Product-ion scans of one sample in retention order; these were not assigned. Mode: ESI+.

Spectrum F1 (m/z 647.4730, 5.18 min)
mass 89.056; relInt 4 | mass 124.077; relInt 4 | mass 133.084; relInt 2 | mass 177.113; relInt 2 | mass 337.064; relInt 2 | mass 337.106; relInt 28 | mass 338.109; relInt 4 | mass 645.396; relInt 3 | mass 645.442; relInt 4 | mass 647.469; relInt 100

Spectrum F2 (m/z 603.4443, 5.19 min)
mass 313.178; relInt 88 | mass 314.180; relInt 22 | mass 331.186; relInt 11 | mass 603.443; relInt 100

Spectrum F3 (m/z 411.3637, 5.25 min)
mass 119.086; relInt 5 | mass 157.095; relInt 9 | mass 175.116; relInt 5 | mass 213.165; relInt 9 | mass 239.178; relInt 6 | mass 271.221; relInt 8 | mass 393.356; relInt 19 | mass 394.365; relInt 9 | mass 409.347; relInt 8 | mass 411.364; relInt 100

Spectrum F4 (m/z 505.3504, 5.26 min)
mass 89.055; relInt 3 | mass 113.124; relInt 2 | mass 124.075; relInt 2 | mass 133.084; relInt 3 | mass 166.079; relInt 2 | mass 489.372; relInt 2 | mass 502.379; relInt 11 | mass 503.333; relInt 6 | mass 503.399; relInt 2 | mass 505.351; relInt 100

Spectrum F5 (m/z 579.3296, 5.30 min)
mass 180.988; relInt 40 | mass 234.999; relInt 23 | mass 237.052; relInt 20 | mass 262.995; relInt 100 | mass 319.057; relInt 29 | mass 375.120; relInt 20 | mass 449.195; relInt 75 | mass 505.257; relInt 51 | mass 523.266; relInt 26 | mass 579.330; relInt 75

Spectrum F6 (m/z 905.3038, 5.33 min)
mass 89.056; relInt 9 | mass 124.077; relInt 4 | mass 133.084; relInt 21 | mass 166.090; relInt 6 | mass 177.110; relInt 15 | mass 188.103; relInt 6 | mass 221.135; relInt 7 | mass 902.819; relInt 4 | mass 903.569; relInt 4 | mass 905.299; relInt 100

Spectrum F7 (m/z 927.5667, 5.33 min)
mass 89.056; relInt 12 | mass 124.079; relInt 5 | mass 133.082; relInt 6 | mass 166.088; relInt 6 | mass 177.110; relInt 15 | mass 221.135; relInt 12 | mass 232.130; relInt 6 | mass 265.164; relInt 7 | mass 925.826; relInt 16 | mass 927.561; relInt 100

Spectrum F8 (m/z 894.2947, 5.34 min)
mass 89.055; relInt 7 | mass 133.083; relInt 15 | mass 177.111; relInt 12 | mass 221.136; relInt 4 | mass 254.142; relInt 6 | mass 265.160; relInt 5 | mass 891.565; relInt 5 | mass 891.814; relInt 5 | mass 892.062; relInt 6 | mass 894.292; relInt 100

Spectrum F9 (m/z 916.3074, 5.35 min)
mass 89.057; relInt 16 | mass 133.084; relInt 21 | mass 166.090; relInt 8 | mass 177.109; relInt 13 | mass 188.103; relInt 10 | mass 265.163; relInt 8 | mass 601.310; relInt 18 | mass 872.280; relInt 11 | mass 872.517; relInt 10 | mass 916.304; relInt 100

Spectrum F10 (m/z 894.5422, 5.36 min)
mass 89.055; relInt 12 | mass 124.076; relInt 6 | mass 133.083; relInt 16 | mass 144.073; relInt 7 | mass 168.106; relInt 6 | mass 177.110; relInt 8 | mass 276.157; relInt 6 | mass 891.587; relInt 7 | mass 892.802; relInt 19 | mass 894.546; relInt 100

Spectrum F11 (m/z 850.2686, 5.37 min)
mass 89.056; relInt 7 | mass 133.083; relInt 12 | mass 177.111; relInt 10 | mass 199.124; relInt 5 | mass 221.141; relInt 7 | mass 243.149; relInt 4 | mass 847.552; relInt 3 | mass 847.784; relInt 4 | mass 848.043; relInt 3 | mass 850.266; relInt 100

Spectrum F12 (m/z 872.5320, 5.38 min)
mass 89.055; relInt 10 | mass 133.083; relInt 14 | mass 177.111; relInt 16 | mass 221.138; relInt 7 | mass 868.607; relInt 11 | mass 869.601; relInt 11 | mass 869.801; relInt 7 | mass 870.057; relInt 6 | mass 870.790; relInt 15 | mass 872.531; relInt 100

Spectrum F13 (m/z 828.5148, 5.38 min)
mass 133.083; relInt 16 | mass 144.074; relInt 7 | mass 155.097; relInt 6 | mass 166.088; relInt 6 | mass 177.110; relInt 16 | mass 221.138; relInt 7 | mass 254.141; relInt 6 | mass 826.766; relInt 17 | mass 827.013; relInt 31 | mass 828.504; relInt 100

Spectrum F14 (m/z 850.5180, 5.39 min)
mass 89.056; relInt 12 | mass 133.082; relInt 10 | mass 177.114; relInt 8 | mass 806.239; relInt 6 | mass 817.246; relInt 9 | mass 833.769; relInt 6 | mass 847.533; relInt 6 | mass 848.545; relInt 9 | mass 848.780; relInt 10 | mass 850.515; relInt 100

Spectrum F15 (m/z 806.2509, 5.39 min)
mass 89.056; relInt 10 | mass 133.083; relInt 21 | mass 166.088; relInt 6 | mass 177.110; relInt 16 | mass 210.116; relInt 8 | mass 221.137; relInt 9 | mass 243.146; relInt 7 | mass 804.010; relInt 7 | mass 804.745; relInt 12 | mass 806.242; relInt 100

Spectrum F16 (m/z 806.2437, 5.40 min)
mass 89.055; relInt 6 | mass 133.083; relInt 15 | mass 155.095; relInt 5 | mass 177.111; relInt 9 | mass 221.140; relInt 8 | mass 803.509; relInt 7 | mass 803.754; relInt 6 | mass 804.013; relInt 5 | mass 804.541; relInt 5 | mass 806.239; relInt 100

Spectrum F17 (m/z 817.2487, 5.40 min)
mass 133.083; relInt 12 | mass 144.074; relInt 4 | mass 166.089; relInt 4 | mass 177.109; relInt 11 | mass 280.157; relInt 5 | mass 806.225; relInt 4 | mass 814.515; relInt 5 | mass 815.494; relInt 4 | mass 815.577; relInt 4 | mass 817.248; relInt 100

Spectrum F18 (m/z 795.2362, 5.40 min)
mass 89.055; relInt 8 | mass 133.083; relInt 18 | mass 166.090; relInt 6 | mass 177.111; relInt 10 | mass 210.116; relInt 4 | mass 221.138; relInt 12 | mass 254.136; relInt 7 | mass 792.998; relInt 5 | mass 793.508; relInt 5 | mass 795.232; relInt 100

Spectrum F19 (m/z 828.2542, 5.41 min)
mass 133.083; relInt 15 | mass 177.110; relInt 10 | mass 221.116; relInt 7 | mass 232.129; relInt 6 | mass 358.275; relInt 6 | mass 824.573; relInt 15 | mass 825.518; relInt 6 | mass 825.616; relInt 6 | mass 825.774; relInt 7 | mass 828.252; relInt 100

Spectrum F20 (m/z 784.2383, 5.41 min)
mass 89.055; relInt 78 | mass 133.083; relInt 98 | mass 155.094; relInt 38 | mass 166.089; relInt 51 | mass 177.112; relInt 100 | mass 199.122; relInt 30 | mass 221.139; relInt 54 | mass 232.131; relInt 42 | mass 780.552; relInt 59 | mass 781.553; relInt 48

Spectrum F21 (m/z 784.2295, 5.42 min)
mass 89.055; relInt 5 | mass 133.083; relInt 11 | mass 146.094; relInt 6 | mass 177.110; relInt 19 | mass 188.102; relInt 8 | mass 232.128; relInt 7 | mass 780.552; relInt 11 | mass 781.547; relInt 8 | mass 782.263; relInt 6 | mass 784.228; relInt 100

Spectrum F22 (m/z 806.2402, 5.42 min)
mass 89.056; relInt 6 | mass 124.079; relInt 4 | mass 133.083; relInt 9 | mass 144.076; relInt 6 | mass 177.110; relInt 5 | mass 803.437; relInt 4 | mass 803.519; relInt 7 | mass 804.471; relInt 5 | mass 804.515; relInt 6 | mass 806.240; relInt 100

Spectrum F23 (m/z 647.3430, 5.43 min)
mass 89.055; relInt 3 | mass 133.083; relInt 4 | mass 166.088; relInt 3 | mass 177.108; relInt 4 | mass 210.115; relInt 3 | mass 221.138; relInt 3 | mass 337.105; relInt 28 | mass 645.436; relInt 5 | mass 645.494; relInt 3 | mass 647.341; relInt 100

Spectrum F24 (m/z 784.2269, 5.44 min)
mass 89.058; relInt 10 | mass 133.083; relInt 14 | mass 166.088; relInt 12 | mass 740.205; relInt 11 | mass 740.454; relInt 11 | mass 773.219; relInt 9 | mass 780.428; relInt 10 | mass 781.558; relInt 11 | mass 782.485; relInt 11 | mass 784.224; relInt 100

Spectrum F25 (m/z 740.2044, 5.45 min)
mass 89.057; relInt 14 | mass 133.084; relInt 14 | mass 177.110; relInt 20 | mass 309.279; relInt 13 | mass 736.395; relInt 24 | mass 736.524; relInt 11 | mass 737.397; relInt 16 | mass 737.444; relInt 10 | mass 738.464; relInt 10 | mass 740.202; relInt 100

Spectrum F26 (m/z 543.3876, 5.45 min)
mass 137.102; relInt 2 | mass 249.145; relInt 2 | mass 337.107; relInt 2 | mass 341.305; relInt 1 | mass 527.345; relInt 1 | mass 540.368; relInt 2 | mass 540.397; relInt 3 | mass 541.343; relInt 2 | mass 541.392; relInt 5 | mass 543.386; relInt 100

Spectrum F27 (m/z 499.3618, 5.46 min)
mass 313.269; relInt 2 | mass 441.213; relInt 2 | mass 479.345; relInt 2 | mass 481.344; relInt 1 | mass 481.382; relInt 2 | mass 483.347; relInt 1 | mass 496.339; relInt 5 | mass 497.280; relInt 17 | mass 497.359; relInt 6 | mass 499.361; relInt 100

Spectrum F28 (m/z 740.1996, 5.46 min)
mass 89.056; relInt 17 | mass 124.076; relInt 14 | mass 133.084; relInt 19 | mass 166.089; relInt 11 | mass 221.132; relInt 12 | mass 309.279; relInt 18 | mass 736.393; relInt 39 | mass 737.396; relInt 51 | mass 737.973; relInt 12 | mass 740.200; relInt 100

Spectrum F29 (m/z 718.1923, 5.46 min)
mass 133.082; relInt 15 | mass 166.090; relInt 16 | mass 177.113; relInt 15 | mass 232.131; relInt 13 | mass 634.465; relInt 10 | mass 715.445; relInt 12 | mass 715.499; relInt 13 | mass 716.454; relInt 9 | mass 716.493; relInt 13 | mass 718.190; relInt 100

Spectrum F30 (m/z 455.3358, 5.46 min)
mass 149.127; relInt 2 | mass 169.051; relInt 2 | mass 407.338; relInt 2 | mass 437.343; relInt 8 | mass 438.349; relInt 5 | mass 439.350; relInt 5 | mass 440.376; relInt 2 | mass 452.326; relInt 2 | mass 453.333; relInt 11 | mass 455.336; relInt 100

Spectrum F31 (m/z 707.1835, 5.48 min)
mass 133.082; relInt 26 | mass 177.111; relInt 23 | mass 233.076; relInt 13 | mass 337.100; relInt 13 | mass 365.136; relInt 43 | mass 703.484; relInt 29 | mass 704.441; relInt 14 | mass 705.378; relInt 24 | mass 705.466; relInt 16 | mass 707.183; relInt 100

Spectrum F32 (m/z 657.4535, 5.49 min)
mass 134.083; relInt 1 | mass 144.075; relInt 1 | mass 151.114; relInt 2 | mass 177.109; relInt 2 | mass 221.137; relInt 1 | mass 309.272; relInt 2 | mass 654.485; relInt 2 | mass 654.626; relInt 1 | mass 655.431; relInt 3 | mass 657.454; relInt 100

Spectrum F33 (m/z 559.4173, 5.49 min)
mass 89.055; relInt 3 | mass 191.141; relInt 3 | mass 207.135; relInt 12 | mass 227.130; relInt 3 | mass 251.126; relInt 4 | mass 267.155; relInt 8 | mass 298.139; relInt 7 | mass 556.421; relInt 3 | mass 557.383; relInt 7 | mass 559.419; relInt 100

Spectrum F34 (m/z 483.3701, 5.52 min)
mass 481.351; relInt 100 | mass 483.374; relInt 57

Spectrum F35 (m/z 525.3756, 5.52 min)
mass 251.061; relInt 3 | mass 522.595; relInt 2 | mass 523.360; relInt 49 | mass 525.377; relInt 100

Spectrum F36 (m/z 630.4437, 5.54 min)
mass 81.027; relInt 71 | mass 117.090; relInt 30 | mass 157.104; relInt 63 | mass 175.130; relInt 60 | mass 186.124; relInt 100 | mass 215.143; relInt 68 | mass 233.171; relInt 32 | mass 621.421; relInt 31 | mass 627.403; relInt 45 | mass 627.436; relInt 37

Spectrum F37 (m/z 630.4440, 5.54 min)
mass 117.087; relInt 51 | mass 175.130; relInt 62 | mass 186.122; relInt 100 | mass 215.145; relInt 59 | mass 233.171; relInt 34 | mass 244.165; relInt 36 | mass 302.205; relInt 45 | mass 389.247; relInt 25 | mass 627.450; relInt 30 | mass 628.445; relInt 22

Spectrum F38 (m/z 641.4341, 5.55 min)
mass 117.088; relInt 3 | mass 195.133; relInt 3 | mass 277.100; relInt 4 | mass 325.192; relInt 5 | mass 638.431; relInt 7 | mass 638.936; relInt 3 | mass 639.378; relInt 3 | mass 639.450; relInt 9 | mass 639.512; relInt 5 | mass 641.435; relInt 100

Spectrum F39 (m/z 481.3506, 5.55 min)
mass 125.097; relInt 5 | mass 135.120; relInt 3 | mass 165.052; relInt 3 | mass 284.169; relInt 3 | mass 362.241; relInt 4 | mass 442.329; relInt 4 | mass 464.392; relInt 3 | mass 479.277; relInt 6 | mass 479.341; relInt 11 | mass 481.353; relInt 100

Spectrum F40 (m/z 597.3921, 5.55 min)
mass 89.057; relInt 9 | mass 177.111; relInt 8 | mass 185.115; relInt 7 | mass 594.524; relInt 8 | mass 594.908; relInt 8 | mass 595.348; relInt 14 | mass 595.441; relInt 25 | mass 595.514; relInt 8 | mass 595.553; relInt 8 | mass 597.387; relInt 100

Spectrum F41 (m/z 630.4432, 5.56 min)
mass 117.089; relInt 79 | mass 157.104; relInt 52 | mass 175.132; relInt 49 | mass 186.124; relInt 100 | mass 215.147; relInt 33 | mass 233.177; relInt 33 | mass 273.187; relInt 46 | mass 447.290; relInt 37 | mass 627.428; relInt 41 | mass 627.462; relInt 37

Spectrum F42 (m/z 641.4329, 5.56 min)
mass 133.088; relInt 4 | mass 186.122; relInt 5 | mass 215.144; relInt 4 | mass 325.200; relInt 6 | mass 337.109; relInt 8 | mass 638.501; relInt 4 | mass 638.953; relInt 4 | mass 639.374; relInt 4 | mass 639.492; relInt 7 | mass 641.435; relInt 100

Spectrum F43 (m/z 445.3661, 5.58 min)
mass 151.074; relInt 12 | mass 219.137; relInt 9 | mass 269.189; relInt 26 | mass 369.311; relInt 9 | mass 409.346; relInt 37 | mass 410.351; relInt 14 | mass 427.358; relInt 73 | mass 428.357; relInt 11 | mass 443.336; relInt 25 | mass 445.369; relInt 100

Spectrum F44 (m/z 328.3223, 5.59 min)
mass 228.985; relInt 4 | mass 255.195; relInt 4 | mass 270.241; relInt 4 | mass 310.300; relInt 7 | mass 311.308; relInt 6 | mass 326.378; relInt 100 | mass 328.323; relInt 50

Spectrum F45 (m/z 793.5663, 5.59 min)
mass 184.072; relInt 4 | mass 191.130; relInt 4 | mass 337.112; relInt 8 | mass 357.173; relInt 3 | mass 789.497; relInt 5 | mass 789.555; relInt 7 | mass 790.563; relInt 9 | mass 791.449; relInt 4 | mass 791.569; relInt 12 | mass 793.563; relInt 100

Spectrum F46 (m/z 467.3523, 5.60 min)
mass 163.111; relInt 11 | mass 175.142; relInt 11 | mass 195.065; relInt 12 | mass 446.373; relInt 13 | mass 447.374; relInt 17 | mass 464.277; relInt 11 | mass 464.326; relInt 11 | mass 465.337; relInt 65 | mass 465.807; relInt 13 | mass 467.356; relInt 100

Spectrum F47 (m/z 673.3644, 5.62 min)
mass 186.123; relInt 8 | mass 365.130; relInt 13 | mass 407.202; relInt 24 | mass 617.304; relInt 13 | mass 670.455; relInt 66 | mass 670.746; relInt 13 | mass 670.957; relInt 66 | mass 671.086; relInt 22 | mass 671.454; relInt 47 | mass 673.371; relInt 100

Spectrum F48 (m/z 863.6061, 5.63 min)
mass 287.163; relInt 2 | mass 423.373; relInt 2 | mass 537.362; relInt 2 | mass 551.313; relInt 2 | mass 859.623; relInt 5 | mass 860.504; relInt 2 | mass 861.073; relInt 2 | mass 861.551; relInt 8 | mass 861.623; relInt 4 | mass 863.606; relInt 100

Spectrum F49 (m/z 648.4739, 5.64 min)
mass 108.085; relInt 9 | mass 115.074; relInt 5 | mass 117.088; relInt 10 | mass 175.132; relInt 10 | mass 195.148; relInt 6 | mass 233.172; relInt 7 | mass 278.991; relInt 6 | mass 337.104; relInt 100 | mass 338.109; relInt 13 | mass 645.472; relInt 6

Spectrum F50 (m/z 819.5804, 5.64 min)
mass 117.087; relInt 3 | mass 166.126; relInt 2 | mass 175.132; relInt 3 | mass 337.106; relInt 3 | mass 815.517; relInt 3 | mass 815.572; relInt 2 | mass 815.632; relInt 2 | mass 816.627; relInt 2 | mass 817.558; relInt 4 | mass 819.578; relInt 100

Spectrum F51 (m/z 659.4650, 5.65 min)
mass 117.088; relInt 44 | mass 175.131; relInt 54 | mass 186.121; relInt 85 | mass 215.144; relInt 42 | mass 447.292; relInt 52 | mass 656.074; relInt 100 | mass 656.415; relInt 78 | mass 656.748; relInt 72 | mass 657.082; relInt 57 | mass 657.468; relInt 83

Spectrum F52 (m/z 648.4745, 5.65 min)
mass 87.042; relInt 6 | mass 99.077; relInt 6 | mass 117.087; relInt 21 | mass 137.105; relInt 10 | mass 166.128; relInt 8 | mass 175.131; relInt 22 | mass 195.144; relInt 6 | mass 233.175; relInt 12 | mass 337.105; relInt 100 | mass 338.108; relInt 19

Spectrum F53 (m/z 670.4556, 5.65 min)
mass 215.143; relInt 6 | mass 365.135; relInt 7 | mass 667.397; relInt 5 | mass 667.451; relInt 16 | mass 667.496; relInt 12 | mass 667.792; relInt 16 | mass 667.975; relInt 5 | mass 668.121; relInt 10 | mass 668.479; relInt 7 | mass 670.454; relInt 100

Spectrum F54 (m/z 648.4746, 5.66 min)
mass 108.083; relInt 19 | mass 115.072; relInt 15 | mass 117.087; relInt 29 | mass 137.105; relInt 20 | mass 166.126; relInt 19 | mass 175.132; relInt 39 | mass 204.152; relInt 13 | mass 233.175; relInt 23 | mass 337.106; relInt 100 | mass 338.107; relInt 15

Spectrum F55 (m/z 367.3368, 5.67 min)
mass 81.066; relInt 6 | mass 133.098; relInt 6 | mass 135.113; relInt 4 | mass 145.098; relInt 12 | mass 147.112; relInt 7 | mass 159.116; relInt 9 | mass 173.134; relInt 5 | mass 219.212; relInt 5 | mass 365.136; relInt 81 | mass 367.336; relInt 100

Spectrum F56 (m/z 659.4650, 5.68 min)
mass 81.026; relInt 48 | mass 117.087; relInt 91 | mass 157.102; relInt 59 | mass 175.134; relInt 60 | mass 186.124; relInt 100 | mass 215.149; relInt 59 | mass 244.168; relInt 47 | mass 563.379; relInt 55 | mass 621.419; relInt 52 | mass 657.487; relInt 91

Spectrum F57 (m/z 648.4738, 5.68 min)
mass 99.078; relInt 11 | mass 108.082; relInt 15 | mass 115.073; relInt 13 | mass 117.088; relInt 20 | mass 137.104; relInt 15 | mass 157.121; relInt 11 | mass 175.133; relInt 35 | mass 233.175; relInt 25 | mass 337.105; relInt 100 | mass 338.107; relInt 16

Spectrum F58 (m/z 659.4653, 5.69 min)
mass 81.027; relInt 41 | mass 117.089; relInt 51 | mass 157.102; relInt 64 | mass 185.116; relInt 41 | mass 186.124; relInt 59 | mass 215.145; relInt 48 | mass 244.163; relInt 40 | mass 447.295; relInt 49 | mass 505.339; relInt 32 | mass 657.488; relInt 100

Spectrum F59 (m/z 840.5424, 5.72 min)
mass 133.084; relInt 4 | mass 166.087; relInt 2 | mass 177.111; relInt 2 | mass 829.540; relInt 2 | mass 830.551; relInt 2 | mass 836.586; relInt 5 | mass 837.569; relInt 6 | mass 838.059; relInt 8 | mass 838.575; relInt 10 | mass 840.540; relInt 100

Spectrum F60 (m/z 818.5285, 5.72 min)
mass 175.132; relInt 4 | mass 365.134; relInt 2 | mass 505.353; relInt 4 | mass 506.344; relInt 2 | mass 814.565; relInt 5 | mass 815.074; relInt 3 | mass 815.596; relInt 2 | mass 816.049; relInt 11 | mass 816.556; relInt 11 | mass 818.529; relInt 100

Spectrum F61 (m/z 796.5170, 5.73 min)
mass 89.056; relInt 3 | mass 133.084; relInt 4 | mass 166.089; relInt 2 | mass 177.111; relInt 2 | mass 785.523; relInt 2 | mass 786.029; relInt 2 | mass 792.545; relInt 3 | mass 794.039; relInt 11 | mass 794.538; relInt 11 | mass 796.514; relInt 100

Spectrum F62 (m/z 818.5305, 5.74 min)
mass 89.056; relInt 3 | mass 115.074; relInt 2 | mass 117.088; relInt 3 | mass 133.083; relInt 6 | mass 175.132; relInt 5 | mass 177.107; relInt 3 | mass 814.588; relInt 4 | mass 816.052; relInt 14 | mass 816.551; relInt 11 | mass 818.528; relInt 100

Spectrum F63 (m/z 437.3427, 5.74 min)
mass 151.095; relInt 2 | mass 231.171; relInt 1 | mass 243.175; relInt 1 | mass 285.226; relInt 1 | mass 327.272; relInt 1 | mass 419.332; relInt 2 | mass 421.357; relInt 1 | mass 435.300; relInt 1 | mass 435.324; relInt 1 | mass 437.342; relInt 100

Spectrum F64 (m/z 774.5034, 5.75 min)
mass 89.055; relInt 2 | mass 133.083; relInt 3 | mass 177.113; relInt 2 | mass 337.106; relInt 2 | mass 459.321; relInt 5 | mass 460.320; relInt 2 | mass 771.512; relInt 2 | mass 772.024; relInt 10 | mass 772.522; relInt 10 | mass 774.501; relInt 100

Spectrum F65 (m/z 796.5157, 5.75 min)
mass 133.085; relInt 2 | mass 144.074; relInt 2 | mass 177.114; relInt 3 | mass 337.104; relInt 3 | mass 459.330; relInt 2 | mass 792.550; relInt 3 | mass 793.481; relInt 1 | mass 794.038; relInt 10 | mass 794.538; relInt 10 | mass 796.515; relInt 100

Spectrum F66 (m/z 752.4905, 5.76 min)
mass 89.056; relInt 1 | mass 133.085; relInt 2 | mass 166.090; relInt 1 | mass 177.110; relInt 3 | mass 221.136; relInt 2 | mass 265.159; relInt 1 | mass 741.500; relInt 1 | mass 750.010; relInt 14 | mass 750.514; relInt 10 | mass 752.490; relInt 100

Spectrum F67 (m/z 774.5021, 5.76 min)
mass 89.055; relInt 2 | mass 133.082; relInt 3 | mass 177.112; relInt 2 | mass 377.210; relInt 2 | mass 459.320; relInt 2 | mass 741.498; relInt 2 | mass 742.004; relInt 2 | mass 772.023; relInt 11 | mass 772.524; relInt 9 | mass 774.502; relInt 100

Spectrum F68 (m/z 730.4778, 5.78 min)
mass 89.056; relInt 2 | mass 117.089; relInt 1 | mass 133.083; relInt 3 | mass 144.075; relInt 1 | mass 177.112; relInt 2 | mass 210.114; relInt 1 | mass 377.215; relInt 1 | mass 727.999; relInt 10 | mass 728.501; relInt 8 | mass 730.476; relInt 100

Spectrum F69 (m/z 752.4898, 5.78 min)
mass 89.056; relInt 1 | mass 133.083; relInt 2 | mass 166.090; relInt 1 | mass 177.111; relInt 2 | mass 188.102; relInt 2 | mass 221.134; relInt 1 | mass 719.982; relInt 1 | mass 750.014; relInt 9 | mass 750.511; relInt 8 | mass 752.490; relInt 100

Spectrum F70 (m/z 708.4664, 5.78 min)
mass 89.055; relInt 2 | mass 133.083; relInt 2 | mass 166.089; relInt 1 | mass 177.112; relInt 2 | mass 221.138; relInt 2 | mass 365.136; relInt 1 | mass 697.472; relInt 1 | mass 705.986; relInt 7 | mass 706.487; relInt 6 | mass 708.463; relInt 100

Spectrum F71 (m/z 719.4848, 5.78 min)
mass 89.055; relInt 48 | mass 117.088; relInt 32 | mass 133.085; relInt 65 | mass 166.088; relInt 35 | mass 177.110; relInt 38 | mass 254.143; relInt 29 | mass 716.450; relInt 100 | mass 716.949; relInt 60 | mass 717.458; relInt 39 | mass 719.477; relInt 71

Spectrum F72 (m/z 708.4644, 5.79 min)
mass 89.055; relInt 2 | mass 133.084; relInt 2 | mass 166.089; relInt 1 | mass 177.111; relInt 2 | mass 221.141; relInt 1 | mass 697.472; relInt 2 | mass 697.972; relInt 1 | mass 705.985; relInt 12 | mass 706.487; relInt 9 | mass 708.463; relInt 100

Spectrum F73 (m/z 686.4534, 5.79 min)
mass 89.055; relInt 2 | mass 133.083; relInt 5 | mass 177.111; relInt 2 | mass 215.145; relInt 2 | mass 221.137; relInt 2 | mass 244.164; relInt 2 | mass 675.961; relInt 1 | mass 683.971; relInt 9 | mass 684.474; relInt 6 | mass 686.450; relInt 100

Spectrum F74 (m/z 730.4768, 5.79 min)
mass 89.055; relInt 2 | mass 133.083; relInt 2 | mass 144.073; relInt 1 | mass 175.134; relInt 1 | mass 177.111; relInt 2 | mass 188.100; relInt 1 | mass 719.491; relInt 1 | mass 727.998; relInt 8 | mass 728.499; relInt 8 | mass 730.477; relInt 100

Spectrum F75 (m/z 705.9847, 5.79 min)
mass 89.055; relInt 16 | mass 133.084; relInt 41 | mass 166.090; relInt 15 | mass 177.112; relInt 22 | mass 188.102; relInt 12 | mass 221.137; relInt 13 | mass 365.136; relInt 28 | mass 697.472; relInt 14 | mass 703.510; relInt 15 | mass 705.985; relInt 100

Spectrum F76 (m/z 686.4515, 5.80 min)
mass 89.055; relInt 2 | mass 117.088; relInt 1 | mass 133.083; relInt 2 | mass 177.111; relInt 2 | mass 186.123; relInt 2 | mass 215.144; relInt 1 | mass 675.460; relInt 2 | mass 683.971; relInt 9 | mass 684.475; relInt 8 | mass 686.450; relInt 100

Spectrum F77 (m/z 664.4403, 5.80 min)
mass 89.056; relInt 3 | mass 133.083; relInt 4 | mass 177.111; relInt 5 | mass 221.138; relInt 2 | mass 243.152; relInt 1 | mass 265.163; relInt 1 | mass 653.449; relInt 1 | mass 661.960; relInt 7 | mass 662.459; relInt 5 | mass 664.437; relInt 100

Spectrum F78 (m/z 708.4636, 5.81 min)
mass 89.055; relInt 2 | mass 133.081; relInt 3 | mass 166.089; relInt 2 | mass 177.113; relInt 2 | mass 188.102; relInt 2 | mass 365.135; relInt 3 | mass 675.967; relInt 2 | mass 705.985; relInt 9 | mass 706.488; relInt 7 | mass 708.463; relInt 100

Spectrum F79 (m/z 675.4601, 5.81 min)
mass 89.055; relInt 64 | mass 108.084; relInt 77 | mass 117.087; relInt 100 | mass 133.084; relInt 83 | mass 175.132; relInt 80 | mass 177.111; relInt 66 | mass 188.102; relInt 76 | mass 233.174; relInt 81 | mass 365.137; relInt 71 | mass 672.421; relInt 69

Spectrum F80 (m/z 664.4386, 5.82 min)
mass 89.055; relInt 2 | mass 133.083; relInt 3 | mass 177.110; relInt 3 | mass 199.125; relInt 1 | mass 221.140; relInt 2 | mass 653.448; relInt 1 | mass 653.949; relInt 2 | mass 661.959; relInt 9 | mass 662.461; relInt 7 | mass 664.437; relInt 100

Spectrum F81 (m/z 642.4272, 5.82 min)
mass 89.055; relInt 3 | mass 133.083; relInt 4 | mass 155.097; relInt 1 | mass 177.112; relInt 4 | mass 199.124; relInt 1 | mass 221.140; relInt 2 | mass 631.432; relInt 1 | mass 639.945; relInt 4 | mass 640.449; relInt 4 | mass 642.424; relInt 100

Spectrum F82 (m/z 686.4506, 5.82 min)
mass 89.055; relInt 2 | mass 117.087; relInt 2 | mass 133.083; relInt 2 | mass 144.075; relInt 2 | mass 177.111; relInt 3 | mass 186.122; relInt 3 | mass 215.145; relInt 2 | mass 683.973; relInt 7 | mass 684.475; relInt 6 | mass 686.450; relInt 100

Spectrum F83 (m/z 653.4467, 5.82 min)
mass 89.055; relInt 44 | mass 133.083; relInt 66 | mass 166.089; relInt 30 | mass 177.112; relInt 37 | mass 188.102; relInt 44 | mass 210.116; relInt 36 | mass 337.106; relInt 100 | mass 650.410; relInt 40 | mass 650.913; relInt 35 | mass 653.447; relInt 27

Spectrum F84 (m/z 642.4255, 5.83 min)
mass 89.056; relInt 2 | mass 133.083; relInt 3 | mass 177.110; relInt 3 | mass 188.102; relInt 1 | mass 221.138; relInt 2 | mass 631.433; relInt 2 | mass 631.932; relInt 1 | mass 639.946; relInt 6 | mass 640.448; relInt 6 | mass 642.424; relInt 100

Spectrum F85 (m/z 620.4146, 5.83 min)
mass 89.055; relInt 4 | mass 133.083; relInt 4 | mass 177.111; relInt 4 | mass 221.139; relInt 3 | mass 477.990; relInt 2 | mass 540.006; relInt 5 | mass 558.016; relInt 2 | mass 617.934; relInt 3 | mass 618.437; relInt 3 | mass 620.411; relInt 100

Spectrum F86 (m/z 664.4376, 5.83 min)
mass 89.056; relInt 3 | mass 133.084; relInt 4 | mass 177.111; relInt 3 | mass 188.103; relInt 1 | mass 221.137; relInt 1 | mass 631.431; relInt 2 | mass 653.446; relInt 1 | mass 661.959; relInt 7 | mass 662.460; relInt 6 | mass 664.437; relInt 100

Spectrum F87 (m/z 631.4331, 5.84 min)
mass 89.056; relInt 71 | mass 133.083; relInt 100 | mass 144.075; relInt 55 | mass 166.089; relInt 45 | mass 177.110; relInt 59 | mass 188.103; relInt 56 | mass 210.115; relInt 50 | mass 232.128; relInt 64 | mass 628.399; relInt 72 | mass 631.429; relInt 68

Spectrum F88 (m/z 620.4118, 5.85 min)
mass 89.056; relInt 2 | mass 133.084; relInt 4 | mass 177.111; relInt 3 | mass 221.138; relInt 2 | mass 540.006; relInt 3 | mass 609.420; relInt 2 | mass 609.922; relInt 1 | mass 617.933; relInt 6 | mass 618.437; relInt 4 | mass 620.411; relInt 100

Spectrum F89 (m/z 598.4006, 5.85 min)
mass 89.055; relInt 4 | mass 133.083; relInt 5 | mass 155.098; relInt 1 | mass 177.111; relInt 4 | mass 199.123; relInt 2 | mass 221.139; relInt 3 | mass 587.406; relInt 2 | mass 595.921; relInt 3 | mass 596.421; relInt 3 | mass 598.398; relInt 100

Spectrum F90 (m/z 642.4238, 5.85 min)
mass 89.055; relInt 1 | mass 133.083; relInt 3 | mass 166.089; relInt 2 | mass 177.111; relInt 3 | mass 221.137; relInt 1 | mass 609.425; relInt 2 | mass 631.435; relInt 2 | mass 639.943; relInt 5 | mass 640.447; relInt 5 | mass 642.424; relInt 100

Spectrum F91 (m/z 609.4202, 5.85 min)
mass 89.055; relInt 92 | mass 133.083; relInt 100 | mass 144.075; relInt 36 | mass 166.089; relInt 56 | mass 177.112; relInt 49 | mass 188.102; relInt 59 | mass 210.117; relInt 53 | mass 232.130; relInt 42 | mass 483.279; relInt 41 | mass 609.421; relInt 42

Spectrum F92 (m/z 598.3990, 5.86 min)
mass 89.055; relInt 3 | mass 133.083; relInt 4 | mass 155.096; relInt 1 | mass 177.110; relInt 3 | mass 221.138; relInt 2 | mass 587.408; relInt 2 | mass 587.910; relInt 2 | mass 595.919; relInt 4 | mass 596.421; relInt 3 | mass 598.398; relInt 100

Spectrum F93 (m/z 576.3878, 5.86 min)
mass 89.056; relInt 4 | mass 133.084; relInt 5 | mass 155.098; relInt 2 | mass 177.111; relInt 6 | mass 199.124; relInt 3 | mass 221.139; relInt 3 | mass 565.394; relInt 2 | mass 573.908; relInt 2 | mass 574.410; relInt 2 | mass 576.385; relInt 100

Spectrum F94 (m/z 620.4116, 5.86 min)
mass 89.055; relInt 3 | mass 133.084; relInt 3 | mass 177.110; relInt 2 | mass 475.990; relInt 2 | mass 477.987; relInt 3 | mass 540.005; relInt 9 | mass 558.014; relInt 3 | mass 617.934; relInt 4 | mass 618.436; relInt 5 | mass 620.412; relInt 100

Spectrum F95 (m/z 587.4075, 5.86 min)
mass 89.055; relInt 95 | mass 133.083; relInt 100 | mass 144.076; relInt 30 | mass 166.089; relInt 58 | mass 177.111; relInt 54 | mass 188.102; relInt 53 | mass 210.116; relInt 42 | mass 232.130; relInt 58 | mass 254.143; relInt 33 | mass 587.409; relInt 32

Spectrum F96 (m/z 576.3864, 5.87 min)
mass 89.056; relInt 4 | mass 133.084; relInt 3 | mass 177.111; relInt 3 | mass 199.125; relInt 1 | mass 221.138; relInt 2 | mass 565.396; relInt 2 | mass 565.896; relInt 1 | mass 573.909; relInt 3 | mass 574.410; relInt 3 | mass 576.385; relInt 100

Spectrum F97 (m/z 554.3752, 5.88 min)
mass 89.056; relInt 4 | mass 133.083; relInt 6 | mass 155.097; relInt 3 | mass 177.111; relInt 4 | mass 199.124; relInt 2 | mass 221.138; relInt 2 | mass 543.382; relInt 1 | mass 543.883; relInt 1 | mass 551.633; relInt 2 | mass 554.372; relInt 100

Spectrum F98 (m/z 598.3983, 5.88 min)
mass 89.055; relInt 3 | mass 133.083; relInt 3 | mass 166.087; relInt 1 | mass 177.111; relInt 2 | mass 188.100; relInt 1 | mass 587.403; relInt 1 | mass 587.905; relInt 2 | mass 595.918; relInt 3 | mass 596.425; relInt 3 | mass 598.399; relInt 100

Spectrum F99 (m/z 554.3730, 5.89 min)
mass 89.056; relInt 4 | mass 133.083; relInt 3 | mass 155.098; relInt 2 | mass 177.111; relInt 3 | mass 221.139; relInt 2 | mass 543.382; relInt 2 | mass 543.884; relInt 2 | mass 551.634; relInt 1 | mass 551.893; relInt 1 | mass 554.372; relInt 100

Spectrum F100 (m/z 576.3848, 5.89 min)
mass 89.056; relInt 1 | mass 133.083; relInt 4 | mass 166.089; relInt 2 | mass 177.112; relInt 2 | mass 439.256; relInt 1 | mass 565.395; relInt 1 | mass 565.899; relInt 1 | mass 573.907; relInt 2 | mass 574.410; relInt 2 | mass 576.385; relInt 100

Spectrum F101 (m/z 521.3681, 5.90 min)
mass 85.096; relInt 21 | mass 89.056; relInt 100 | mass 133.083; relInt 69 | mass 144.075; relInt 48 | mass 166.088; relInt 73 | mass 177.112; relInt 45 | mass 188.102; relInt 59 | mass 210.115; relInt 47 | mass 232.130; relInt 36 | mass 395.230; relInt 38

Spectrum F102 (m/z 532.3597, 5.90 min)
mass 89.055; relInt 4 | mass 133.083; relInt 5 | mass 155.096; relInt 2 | mass 177.111; relInt 4 | mass 199.125; relInt 2 | mass 221.138; relInt 2 | mass 521.366; relInt 2 | mass 521.870; relInt 1 | mass 530.379; relInt 1 | mass 532.359; relInt 100

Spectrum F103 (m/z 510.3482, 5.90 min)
mass 89.056; relInt 8 | mass 102.064; relInt 1 | mass 124.077; relInt 3 | mass 133.084; relInt 10 | mass 155.096; relInt 2 | mass 177.110; relInt 6 | mass 199.125; relInt 2 | mass 221.138; relInt 2 | mass 427.343; relInt 1 | mass 510.345; relInt 100

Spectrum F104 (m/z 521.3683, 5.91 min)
mass 89.056; relInt 100 | mass 133.083; relInt 96 | mass 144.075; relInt 59 | mass 166.089; relInt 66 | mass 177.111; relInt 47 | mass 188.102; relInt 66 | mass 210.115; relInt 55 | mass 232.128; relInt 34 | mass 395.228; relInt 46 | mass 521.370; relInt 30

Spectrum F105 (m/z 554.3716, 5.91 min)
mass 89.055; relInt 4 | mass 133.085; relInt 3 | mass 144.075; relInt 2 | mass 166.089; relInt 2 | mass 177.111; relInt 4 | mass 210.115; relInt 2 | mass 221.140; relInt 1 | mass 543.383; relInt 2 | mass 551.631; relInt 4 | mass 554.371; relInt 100

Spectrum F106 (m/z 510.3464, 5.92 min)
mass 89.055; relInt 5 | mass 133.083; relInt 6 | mass 155.097; relInt 2 | mass 177.110; relInt 4 | mass 199.124; relInt 2 | mass 221.137; relInt 2 | mass 373.213; relInt 1 | mass 499.356; relInt 1 | mass 499.857; relInt 1 | mass 510.346; relInt 100

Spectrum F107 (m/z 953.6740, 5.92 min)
mass 949.722; relInt 2 | mass 950.721; relInt 1 | mass 953.674; relInt 100

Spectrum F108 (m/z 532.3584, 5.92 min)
mass 89.056; relInt 4 | mass 133.083; relInt 3 | mass 144.077; relInt 1 | mass 177.110; relInt 2 | mass 188.102; relInt 2 | mass 221.136; relInt 1 | mass 395.230; relInt 1 | mass 521.877; relInt 1 | mass 530.373; relInt 1 | mass 532.359; relInt 100

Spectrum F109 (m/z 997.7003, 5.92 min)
mass 993.747; relInt 3 | mass 994.751; relInt 2 | mass 997.700; relInt 100

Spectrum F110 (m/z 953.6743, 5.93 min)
mass 949.722; relInt 3 | mass 950.727; relInt 1 | mass 953.674; relInt 100

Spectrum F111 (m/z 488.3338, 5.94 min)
mass 80.050; relInt 1 | mass 89.056; relInt 5 | mass 124.078; relInt 1 | mass 133.083; relInt 6 | mass 155.097; relInt 3 | mass 177.109; relInt 5 | mass 199.125; relInt 2 | mass 221.139; relInt 1 | mass 351.203; relInt 1 | mass 488.333; relInt 100

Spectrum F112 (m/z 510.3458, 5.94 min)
mass 89.055; relInt 4 | mass 124.076; relInt 1 | mass 133.084; relInt 4 | mass 155.098; relInt 1 | mass 177.111; relInt 4 | mass 188.101; relInt 1 | mass 221.136; relInt 1 | mass 373.221; relInt 1 | mass 428.344; relInt 2 | mass 510.346; relInt 100

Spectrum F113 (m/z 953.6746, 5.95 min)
mass 949.723; relInt 3 | mass 950.728; relInt 1 | mass 951.703; relInt 1 | mass 951.759; relInt 1 | mass 953.674; relInt 100

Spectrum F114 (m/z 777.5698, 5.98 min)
mass 773.614; relInt 1 | mass 777.570; relInt 100

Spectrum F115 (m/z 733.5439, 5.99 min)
mass 733.544; relInt 100

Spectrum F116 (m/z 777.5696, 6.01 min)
mass 773.615; relInt 1 | mass 777.570; relInt 100

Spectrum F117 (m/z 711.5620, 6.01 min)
mass 89.056; relInt 53 | mass 117.087; relInt 7 | mass 133.083; relInt 64 | mass 177.111; relInt 45 | mass 221.139; relInt 16 | mass 265.166; relInt 8 | mass 341.343; relInt 21 | mass 385.369; relInt 15 | mass 459.278; relInt 18 | mass 711.563; relInt 100

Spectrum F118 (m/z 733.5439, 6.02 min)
mass 175.131; relInt 1 | mass 733.544; relInt 100

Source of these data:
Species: Homo sapiens
MS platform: maXis
Material: skin
Clinical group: healthy
Project: DrugMetabolism
